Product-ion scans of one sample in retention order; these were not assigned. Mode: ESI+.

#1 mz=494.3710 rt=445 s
++++ (>50%) at m/z 255.233.
+++ (20-50%) at m/z 494.367.
++ (5-20%) at m/z 133.088	256.237	257.235	305.868	435.310	449.341.
+ (<5%) at m/z 121.097	126.032	177.113	221.122	259.859	310.292.

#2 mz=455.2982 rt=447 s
++++ (>50%) at m/z 455.304.
++ (5-20%) at m/z 87.047	120.084	166.089	167.088	168.086	191.167	193.118	219.168	255.214	371.296	396.246	436.337.
+ (<5%) at m/z 123.119.

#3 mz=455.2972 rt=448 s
++++ (>50%) at m/z 455.298.
++ (5-20%) at m/z 120.079	121.100	146.069	213.159	283.259	333.278	337.250	421.140	427.140	435.367	436.366	441.346	453.318.

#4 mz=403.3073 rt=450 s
++++ (>50%) at m/z 283.264.
+++ (20-50%) at m/z 120.079	284.265.
++ (5-20%) at m/z 120.136	121.064	155.010	165.161	166.085	189.091	281.694	359.346	386.107.
+ (<5%) at m/z 81.071	161.104.

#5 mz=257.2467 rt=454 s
++++ (>50%) at m/z 257.249.
++ (5-20%) at m/z 81.059	85.098	89.059	97.066	103.073	115.071	139.109	156.975	159.141	163.141	188.176	191.185	200.170.

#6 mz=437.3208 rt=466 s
++++ (>50%) at m/z 98.983	437.323.
++ (5-20%) at m/z 435.311.
+ (<5%) at m/z 89.060	107.092	113.062	151.149	163.084	199.174	225.222	235.235	243.172	377.302	435.364.

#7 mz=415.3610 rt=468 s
++++ (>50%) at m/z 151.075.
+++ (20-50%) at m/z 191.106	309.280.
++ (5-20%) at m/z 123.086	152.078	173.097	177.090	205.095	205.125	273.219	396.331	413.375	413.393	415.356.

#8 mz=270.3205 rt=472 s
++++ (>50%) at m/z 85.100	121.098.

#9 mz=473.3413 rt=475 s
++++ (>50%) at m/z 311.292.
+++ (20-50%) at m/z 89.058	133.084	177.110	312.296.
++ (5-20%) at m/z 134.091	199.167	289.157	292.286	471.316.
+ (<5%) at m/z 87.041	155.097	171.136	267.172.

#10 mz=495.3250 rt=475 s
++++ (>50%) at m/z 311.294	495.325.
++ (5-20%) at m/z 89.057	133.086	177.111	312.296	493.347.
+ (<5%) at m/z 87.045	109.099	199.166	227.198	267.266	311.252	484.338.

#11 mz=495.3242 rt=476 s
++++ (>50%) at m/z 311.292	495.323.
++ (5-20%) at m/z 89.059	133.084	177.107	221.140	312.298	313.303	493.350.
+ (<5%) at m/z 143.110	155.098	267.265	268.271	493.400.

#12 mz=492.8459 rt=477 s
++++ (>50%) at m/z 311.295.
+++ (20-50%) at m/z 312.297.
++ (5-20%) at m/z 89.058	133.085	171.142	177.113	227.200.
+ (<5%) at m/z 147.119	199.171	216.189	336.707	407.653	490.370	490.420.

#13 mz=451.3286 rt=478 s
++++ (>50%) at m/z 311.294.
+++ (20-50%) at m/z 89.059	133.084	177.110	312.297.
++ (5-20%) at m/z 87.041	98.983	109.098	116.082	131.078	171.139	199.177	227.209	239.150.

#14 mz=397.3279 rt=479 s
++++ (>50%) at m/z 397.328.
++ (5-20%) at m/z 93.068	98.059	119.087	125.136	142.082	160.859	161.134	173.998	175.156	199.063	257.228	378.301	395.366.

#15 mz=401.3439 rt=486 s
++++ (>50%) at m/z 401.345.
++ (5-20%) at m/z 171.127	173.133	183.116	185.131	201.133	202.154	215.178	239.154	246.141	253.195	275.168	384.346	399.268.

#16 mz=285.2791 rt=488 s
++++ (>50%) at m/z 83.047	95.085	114.123	117.093	125.094	135.112	157.125	174.960	187.168	233.218	267.264.

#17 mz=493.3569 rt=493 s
++++ (>50%) at m/z 493.353.
++ (5-20%) at m/z 83.073	98.980	105.068	107.069	139.127	207.220	311.294	339.256	373.305	433.320	434.329	437.335	491.371.

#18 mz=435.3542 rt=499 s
++++ (>50%) at m/z 98.984.
++ (5-20%) at m/z 116.992	198.993	311.300.
+ (<5%) at m/z 81.071	83.085	109.094	197.012	221.227	225.143	232.996	297.183	313.310	433.298.

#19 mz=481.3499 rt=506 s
++++ (>50%) at m/z 481.355.
++ (5-20%) at m/z 103.035	111.092	121.098	133.086	165.074	165.091	255.157	308.296	309.310	397.258	419.348	419.369	479.390.

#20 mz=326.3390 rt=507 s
++++ (>50%) at m/z 284.294.
+++ (20-50%) at m/z 326.342.
++ (5-20%) at m/z 285.295.
+ (<5%) at m/z 83.080	88.074	95.086	124.864	198.183	228.198	283.314	286.306	304.818	309.132	318.274.

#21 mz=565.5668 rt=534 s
++++ (>50%) at m/z 282.281	310.313	565.573.
+++ (20-50%) at m/z 299.306	311.315.
++ (5-20%) at m/z 133.088	199.127	281.297	282.239	292.180	309.322	327.337	328.336	547.337.

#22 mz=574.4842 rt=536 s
++++ (>50%) at m/z 574.482.
+++ (20-50%) at m/z 117.093	133.083.
++ (5-20%) at m/z 85.099	89.061	131.068	140.149	175.136	195.803	222.096	233.173	372.291	571.452	572.481.

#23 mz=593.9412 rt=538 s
++++ (>50%) at m/z 89.059	117.092	133.084	175.133	286.211	286.713	310.311	333.186	563.377.
+++ (20-50%) at m/z 85.103	177.109	199.125	312.761	324.741.

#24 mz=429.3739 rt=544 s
++++ (>50%) at m/z 429.376.
+++ (20-50%) at m/z 165.090	177.090.
++ (5-20%) at m/z 89.057	128.059	140.148	175.109	177.130	179.107	191.104	192.079	202.131	205.121	427.309.

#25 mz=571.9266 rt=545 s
++++ (>50%) at m/z 85.100	87.045	89.059	97.099	117.091	133.085	177.113	233.176	264.198	322.244	564.426.
+++ (20-50%) at m/z 113.131	135.104	556.466.

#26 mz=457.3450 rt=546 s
++++ (>50%) at m/z 457.342.
++ (5-20%) at m/z 89.060	117.086	135.097	142.127	149.117	174.145	203.087	256.273	408.355	411.274	444.260	455.005.
+ (<5%) at m/z 421.063.

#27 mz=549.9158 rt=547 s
++++ (>50%) at m/z 89.059	117.088	133.087	135.114	175.132	242.187	268.722	489.390	530.454	533.510	547.332.
+++ (20-50%) at m/z 99.116	264.936	548.380.

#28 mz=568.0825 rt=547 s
++++ (>50%) at m/z 282.279	310.311	565.568.
+++ (20-50%) at m/z 281.295	566.573.
++ (5-20%) at m/z 117.091	175.130	233.172	283.285	299.304	309.328	311.317	327.334.
+ (<5%) at m/z 565.481.

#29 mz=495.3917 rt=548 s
++++ (>50%) at m/z 98.983.
+++ (20-50%) at m/z 267.172	435.356.
++ (5-20%) at m/z 87.043	116.996	436.365	457.343	493.436.
+ (<5%) at m/z 203.126	231.142	255.228	373.374	492.435	493.543.

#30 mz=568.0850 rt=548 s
++++ (>50%) at m/z 282.280	310.311	565.568.
+++ (20-50%) at m/z 283.283	311.312	566.570.
++ (5-20%) at m/z 108.084	117.092	175.134	281.297	299.304	300.306	309.327	327.338.

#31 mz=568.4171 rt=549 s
++++ (>50%) at m/z 282.278	310.311	565.568.
+++ (20-50%) at m/z 309.329	311.316	327.341	566.567.
++ (5-20%) at m/z 117.089	175.131	281.295	283.282	299.306	300.307	554.518.

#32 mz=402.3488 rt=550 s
++++ (>50%) at m/z 402.349.
++ (5-20%) at m/z 136.051	137.059	138.066	177.090.
+ (<5%) at m/z 83.084	149.097	150.066	163.076	178.093	191.104	213.174	400.273	400.345.

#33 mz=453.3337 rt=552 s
++++ (>50%) at m/z 187.036	453.332.
+++ (20-50%) at m/z 98.984.
++ (5-20%) at m/z 187.004	205.044	267.169	285.193	444.207	450.389.
+ (<5%) at m/z 165.092	224.233	450.426	451.398.

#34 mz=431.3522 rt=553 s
++++ (>50%) at m/z 98.984	431.355.
+++ (20-50%) at m/z 165.091	167.070	429.371.
++ (5-20%) at m/z 116.996	151.074	165.050	166.094	177.088	179.070	191.102	193.089	207.105.

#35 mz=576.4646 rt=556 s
++++ (>50%) at m/z 227.201.
+++ (20-50%) at m/z 556.476	574.481.
++ (5-20%) at m/z 89.059	169.197	171.136	175.137	177.112	228.203	233.175	283.263	557.475	559.468	573.540.

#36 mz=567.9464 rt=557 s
++++ (>50%) at m/z 282.280	310.310.
+++ (20-50%) at m/z 283.283	299.307	309.330	565.564.
++ (5-20%) at m/z 89.058	108.084	117.092	271.208	281.295	311.310	327.336	565.463.

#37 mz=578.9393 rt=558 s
++++ (>50%) at m/z 89.058	117.092	175.135	227.201	242.191	271.204.
+++ (20-50%) at m/z 80.053	113.134	133.084	177.112	221.137	233.176	563.376	578.931.

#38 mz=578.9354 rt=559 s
++++ (>50%) at m/z 117.091	175.130	211.240	227.198	242.188	271.211	300.727	563.374	576.479	578.934.
+++ (20-50%) at m/z 221.139	345.240	505.331	575.382.

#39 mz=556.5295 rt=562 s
++++ (>50%) at m/z 538.522	556.535.
+++ (20-50%) at m/z 124.088	177.113	249.194	270.277	539.527	553.871.
++ (5-20%) at m/z 87.043	252.264	266.284	288.288	554.420	554.512.

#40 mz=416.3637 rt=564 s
++++ (>50%) at m/z 151.075	416.365.
+++ (20-50%) at m/z 191.107.
++ (5-20%) at m/z 135.080	150.068	152.077	164.082	165.091	177.092.
+ (<5%) at m/z 85.100	122.071	123.081	219.141	414.373.

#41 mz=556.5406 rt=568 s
++++ (>50%) at m/z 556.535.
+++ (20-50%) at m/z 87.043	124.086	284.301	538.518	554.436.
++ (5-20%) at m/z 264.263	279.197	286.277	518.492	520.506	536.508	537.495	539.517.

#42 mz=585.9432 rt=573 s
++++ (>50%) at m/z 249.195	585.945.
+++ (20-50%) at m/z 81.030	99.115	117.090	169.194	177.112	183.212	197.226	220.172	278.214	417.354	563.377	577.435.

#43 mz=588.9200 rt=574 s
++++ (>50%) at m/z 588.923.
++ (5-20%) at m/z 81.033	89.060	193.143	249.194	273.162	278.211	279.217	302.282	563.380	585.948	586.525	586.955	587.401.

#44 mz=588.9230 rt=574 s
++++ (>50%) at m/z 588.924.
+++ (20-50%) at m/z 585.941.
++ (5-20%) at m/z 81.031	89.058	117.091	249.196	278.214	278.726	307.233	333.190	377.326	586.448	586.950	587.416.

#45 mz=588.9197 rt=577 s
++++ (>50%) at m/z 588.924.
++ (5-20%) at m/z 146.093	173.096	186.121	233.175	251.184	265.274	278.214	374.220	578.067	585.536	585.948	586.447	587.292.

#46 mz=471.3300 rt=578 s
++++ (>50%) at m/z 471.331.
++ (5-20%) at m/z 87.041	155.016	167.059	192.054	240.230	278.186	305.811	336.293	363.297	468.251	468.360	468.460	469.367.

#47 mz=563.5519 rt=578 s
++++ (>50%) at m/z 561.328	563.546.
+++ (20-50%) at m/z 299.306	325.323	327.336.
++ (5-20%) at m/z 175.131	177.113	256.204	308.290	310.312	555.423	560.382	561.424	561.493.

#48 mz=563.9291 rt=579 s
++++ (>50%) at m/z 561.329.
+++ (20-50%) at m/z 81.032	117.091	175.134	256.203	282.279	285.223	299.309	308.293	310.312	315.287	328.347	553.451	562.321.

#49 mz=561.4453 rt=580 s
++++ (>50%) at m/z 559.385.
+++ (20-50%) at m/z 256.203	327.338.
++ (5-20%) at m/z 81.031	124.084	131.104	149.104	177.107	197.225	299.308	308.293	325.320	515.319	555.933.

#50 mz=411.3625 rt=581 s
++++ (>50%) at m/z 411.366.
++ (5-20%) at m/z 81.066	84.089	97.064	121.068	143.091	159.160	161.092	186.187	267.206	275.271	282.225	351.185	409.393.

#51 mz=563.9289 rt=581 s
++++ (>50%) at m/z 282.284	561.323.
+++ (20-50%) at m/z 89.058	117.092	175.131	256.204	310.312	325.318	328.340	515.313	560.380	561.379	562.330.
++ (5-20%) at m/z 285.227.

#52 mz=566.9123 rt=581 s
++++ (>50%) at m/z 566.912.
++ (5-20%) at m/z 99.113	184.233	282.280	284.289	299.301	310.319	311.309	315.273	479.311	552.540	563.925	564.370	564.548.

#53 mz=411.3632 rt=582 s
++++ (>50%) at m/z 411.366.
++ (5-20%) at m/z 81.059	83.084	95.084	97.102	149.134	169.149	243.285	247.172	259.249	273.218	369.962	409.357	409.387.

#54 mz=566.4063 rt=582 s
++++ (>50%) at m/z 566.408.
++ (5-20%) at m/z 81.030	85.103	282.281	285.225	297.942	310.310	555.913	563.375	563.561	563.927	564.377	564.433	564.546.

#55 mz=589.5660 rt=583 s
++++ (>50%) at m/z 327.344	589.564.
+++ (20-50%) at m/z 227.199	310.310.
++ (5-20%) at m/z 177.107	221.133	255.230	326.332	333.188	334.312	351.328	388.274	587.417	587.551.

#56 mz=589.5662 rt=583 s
++++ (>50%) at m/z 589.566.
+++ (20-50%) at m/z 327.336.
++ (5-20%) at m/z 117.090	255.233	311.305	334.312	335.315	351.335	352.335	587.503	587.553.
+ (<5%) at m/z 310.308	328.333	587.406.

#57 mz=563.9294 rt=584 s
++++ (>50%) at m/z 561.324.
+++ (20-50%) at m/z 256.202	282.283	310.309	562.331.
++ (5-20%) at m/z 81.029	299.307	315.280	318.200	555.425	560.386	561.068	561.396	561.542.

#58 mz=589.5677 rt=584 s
++++ (>50%) at m/z 589.566.
+++ (20-50%) at m/z 310.309.
++ (5-20%) at m/z 89.058	327.337	334.313	335.308	351.339	352.337	587.546.
+ (<5%) at m/z 133.083	325.320	328.340	587.424	587.510.

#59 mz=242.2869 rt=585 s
++++ (>50%) at m/z 242.283.
++ (5-20%) at m/z 85.105	113.136	136.078.

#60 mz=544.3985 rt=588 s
++++ (>50%) at m/z 544.399.
++ (5-20%) at m/z 99.114	179.161	182.917	186.121	195.143	234.196	293.165	311.293	329.306	404.182	459.293	541.935	542.523.

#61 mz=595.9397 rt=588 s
++++ (>50%) at m/z 595.936.
++ (5-20%) at m/z 85.101	89.060	144.075	175.132	191.127	291.202	337.264	373.217	403.422	563.381	592.515	592.968	593.651.

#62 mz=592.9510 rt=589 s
++++ (>50%) at m/z 127.147	180.105	315.293	590.505	590.570.
+++ (20-50%) at m/z 81.030	87.044	175.132	233.176	256.197	279.702	310.213	333.188	590.358.

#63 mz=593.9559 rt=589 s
++++ (>50%) at m/z 89.061	117.086	133.084	186.125	256.206	285.221	292.204	293.224	314.246	377.222	563.368.
+++ (20-50%) at m/z 81.031	429.275	489.304.

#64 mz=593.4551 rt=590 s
++++ (>50%) at m/z 89.057	233.175	256.200	315.289	593.456.
+++ (20-50%) at m/z 97.100	117.090	175.133	177.112	193.141	314.247	323.237	584.432	591.570.

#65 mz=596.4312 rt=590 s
++++ (>50%) at m/z 593.464	594.733	596.436.
+++ (20-50%) at m/z 89.057	175.130	256.199	316.296	391.338	592.941	594.918.
++ (5-20%) at m/z 237.168	298.179	377.219	466.815.

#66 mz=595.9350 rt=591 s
++++ (>50%) at m/z 595.929.
+++ (20-50%) at m/z 256.204.
++ (5-20%) at m/z 81.031	85.101	89.057	133.079	175.131	177.112	315.283	563.365	592.959	593.092	593.451	593.964.

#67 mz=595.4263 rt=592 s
++++ (>50%) at m/z 595.430.
+++ (20-50%) at m/z 256.202.
++ (5-20%) at m/z 89.059	183.211	197.226	285.231	285.728	372.298	592.572	592.954.
+ (<5%) at m/z 131.106	227.183	593.446	593.592.

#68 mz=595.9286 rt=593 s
++++ (>50%) at m/z 595.933.
++ (5-20%) at m/z 85.102	89.059	175.133	183.207	233.172	285.220	314.245	329.200	564.382	584.440	584.934	592.951	593.946.

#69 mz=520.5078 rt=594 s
++++ (>50%) at m/z 264.272	520.512.
+++ (20-50%) at m/z 282.283	517.357.
++ (5-20%) at m/z 252.283	253.272	254.143	297.118	405.740	439.656	474.441	479.320	517.489	518.427.

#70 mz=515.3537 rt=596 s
++++ (>50%) at m/z 515.353.
++ (5-20%) at m/z 111.117	137.132	232.183	251.112	403.212	457.343	469.326	471.981	486.389	495.357	497.308	513.372	513.408.

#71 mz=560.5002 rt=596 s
++++ (>50%) at m/z 560.500.
+++ (20-50%) at m/z 515.328	558.371.
++ (5-20%) at m/z 85.102	200.111	207.152	253.136	273.774	333.323	349.709	394.927	539.792	557.358	558.499.

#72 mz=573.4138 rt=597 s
++++ (>50%) at m/z 573.415.
++ (5-20%) at m/z 89.059	97.097	133.088	166.095	197.227	306.191	309.237	310.239	387.346	447.302	571.369	571.421	571.459.

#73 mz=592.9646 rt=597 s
++++ (>50%) at m/z 81.029	85.099	89.058	97.100	99.116	117.092	133.084	183.207	232.128	285.224	285.722	337.254	431.377	592.961.

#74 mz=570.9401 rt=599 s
++++ (>50%) at m/z 81.031	133.084	263.213	292.229	569.312.
+++ (20-50%) at m/z 82.034	83.083	89.058	131.104	227.204	293.238	387.344	445.413	562.924.

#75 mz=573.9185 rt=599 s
++++ (>50%) at m/z 573.915.
++ (5-20%) at m/z 81.032	117.092	133.084	147.103	211.243	263.210	263.719	292.233	295.073	569.070	570.452	571.416	571.453.

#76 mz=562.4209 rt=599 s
++++ (>50%) at m/z 559.387	559.517	560.528.
+++ (20-50%) at m/z 150.044	265.274	282.279	283.142	310.230	327.210	329.304	341.200	457.318	546.532	560.361.

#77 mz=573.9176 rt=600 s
++++ (>50%) at m/z 573.918.
+++ (20-50%) at m/z 329.304.
++ (5-20%) at m/z 81.032	85.098	89.059	147.098	191.127	197.230	235.165	263.208	570.491	570.939	571.422	572.409.

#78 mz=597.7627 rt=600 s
++++ (>50%) at m/z 595.428.
+++ (20-50%) at m/z 595.932.
++ (5-20%) at m/z 133.082	276.858	301.229	308.712	316.154	321.260	323.230	327.195	333.184	355.115	360.755	594.736.

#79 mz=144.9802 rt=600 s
++++ (>50%) at m/z 121.964.
++ (5-20%) at m/z 83.087	123.966	131.958	144.983.

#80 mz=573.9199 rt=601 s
++++ (>50%) at m/z 573.919.
++ (5-20%) at m/z 81.030	183.209	186.121	227.206	242.187	263.206	263.718	292.239	329.310	437.236	563.371	571.420	571.442.

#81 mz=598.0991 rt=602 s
++++ (>50%) at m/z 595.433.
+++ (20-50%) at m/z 333.192	595.927	596.442.
++ (5-20%) at m/z 81.068	117.088	133.084	175.134	199.132	310.307	315.881	340.347	501.346	595.564.

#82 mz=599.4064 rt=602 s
++++ (>50%) at m/z 345.244	599.412.
+++ (20-50%) at m/z 233.175	578.569	595.952	596.444.
++ (5-20%) at m/z 175.131	183.211	287.838	294.202	570.524	596.540	597.084	597.742.

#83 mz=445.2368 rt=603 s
++++ (>50%) at m/z 445.243.
+++ (20-50%) at m/z 399.232.
++ (5-20%) at m/z 178.088	216.929	218.194	231.135	235.144	257.971	283.167	284.155	363.373	427.363	443.244	443.289.

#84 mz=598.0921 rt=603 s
++++ (>50%) at m/z 117.090	383.272	595.586	595.929.
+++ (20-50%) at m/z 81.067	263.207	290.179	315.219	322.318	363.908	377.165	565.326	595.062	595.426.

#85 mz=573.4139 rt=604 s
++++ (>50%) at m/z 573.418.
+++ (20-50%) at m/z 570.459.
++ (5-20%) at m/z 81.029	89.058	250.159	286.145	292.234	385.402	563.361	570.546	571.443.
+ (<5%) at m/z 226.123	279.195	283.266.

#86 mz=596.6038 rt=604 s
++++ (>50%) at m/z 117.082	308.230	340.340	345.239	374.771	377.238	412.283	577.572	578.585.
+++ (20-50%) at m/z 313.742	316.238	330.240	381.768	591.440.

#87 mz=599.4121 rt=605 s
++++ (>50%) at m/z 599.410.
+++ (20-50%) at m/z 81.033	89.058.
++ (5-20%) at m/z 117.092	254.138	263.208	276.153	276.867	295.868	296.201	301.220	323.236	352.265	354.253.

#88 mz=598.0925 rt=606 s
++++ (>50%) at m/z 81.030	89.058	99.080	133.088	175.133	197.235	221.138	263.172	276.850	301.217	595.493	595.578	596.389	596.446.

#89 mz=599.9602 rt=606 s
++++ (>50%) at m/z 89.060	97.100	117.089	295.857	296.199	316.226	321.252	330.137	330.232	345.250	377.209	575.829	597.500	598.446.

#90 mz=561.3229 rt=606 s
++++ (>50%) at m/z 559.384	561.324.
+++ (20-50%) at m/z 515.322.
++ (5-20%) at m/z 99.116	148.087	149.109	175.128	310.313	449.804	546.533	558.512	559.193	559.305	559.514.

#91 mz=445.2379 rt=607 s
++++ (>50%) at m/z 445.244.
+++ (20-50%) at m/z 443.323.
++ (5-20%) at m/z 178.114	235.139	386.290	399.231	400.228	428.179	442.958.

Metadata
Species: Homo sapiens
Instrument: maXis
Study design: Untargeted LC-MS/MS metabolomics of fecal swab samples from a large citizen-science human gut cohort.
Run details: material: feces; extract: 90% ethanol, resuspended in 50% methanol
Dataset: AmericanGut3K dataset
Keywords: Fecal
Repository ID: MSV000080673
